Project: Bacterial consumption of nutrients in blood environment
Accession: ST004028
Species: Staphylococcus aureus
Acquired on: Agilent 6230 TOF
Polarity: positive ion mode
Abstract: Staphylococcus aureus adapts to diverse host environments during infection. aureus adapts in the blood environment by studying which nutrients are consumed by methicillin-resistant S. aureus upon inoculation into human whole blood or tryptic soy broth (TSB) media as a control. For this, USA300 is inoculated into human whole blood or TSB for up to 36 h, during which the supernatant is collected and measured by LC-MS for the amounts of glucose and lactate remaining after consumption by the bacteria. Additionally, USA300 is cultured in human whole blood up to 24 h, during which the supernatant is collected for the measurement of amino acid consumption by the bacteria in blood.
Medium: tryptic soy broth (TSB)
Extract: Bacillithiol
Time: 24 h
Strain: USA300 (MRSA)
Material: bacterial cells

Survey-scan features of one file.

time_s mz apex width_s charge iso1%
510 256.174 6.8e4 41 1 14
513 74.098 1.3e6 45 1 5
514 115.124 5.9e4 42 - -
520 175.114 2.4e5 11 - -
520 475.335 1.2e5 16 2 56
521 175.103 2.6e5 14 - -
521 475.327 1.3e5 14 2 57
521 213.061 1.0e5 14 - -
522 213.072 9.6e4 11 - -
523 927.662 4.2e5 14 1 54
523 483.314 1.2e5 16 2 60
524 943.635 1.7e5 13 1 56
524 483.322 1.2e5 16 2 54
525 184.101 2.2e5 16 1 10
525 198.095 1.2e5 10 - -
525 214.068 1.1e5 10 1 13
526 176.099 4.3e5 14 - -
526 200.065 3.1e5 14 1 8
526 184.090 2.2e5 17 - -
526 214.057 1.1e5 14 - -
527 176.111 4.2e5 10 - -
527 200.077 3.1e5 11 1 9
528 162.119 4.0e5 11 - -
529 117.086 4.6e5 27 - -
529 162.108 4.2e5 17 - -
531 160.128 2.5e5 23 1 10
532 59.052 1.1e6 27 - -
532 76.069 6.9e5 27 1 4
532 60.074 6.1e4 27 - -
532 247.165 5.4e4 27 - -
533 121.043 4.6e5 27 - -
533 100.075 1.0e5 27 - -
533 106.943 6.4e4 27 - -
534 96.998 1.4e6 27 - -
534 138.026 5.1e5 27 1 6
534 121.009 2.6e5 27 - -
534 239.104 2.2e5 27 - -
534 155.042 2.1e5 27 - -
534 102.120 2.1e5 21 - -
534 146.111 1.3e5 13 - -
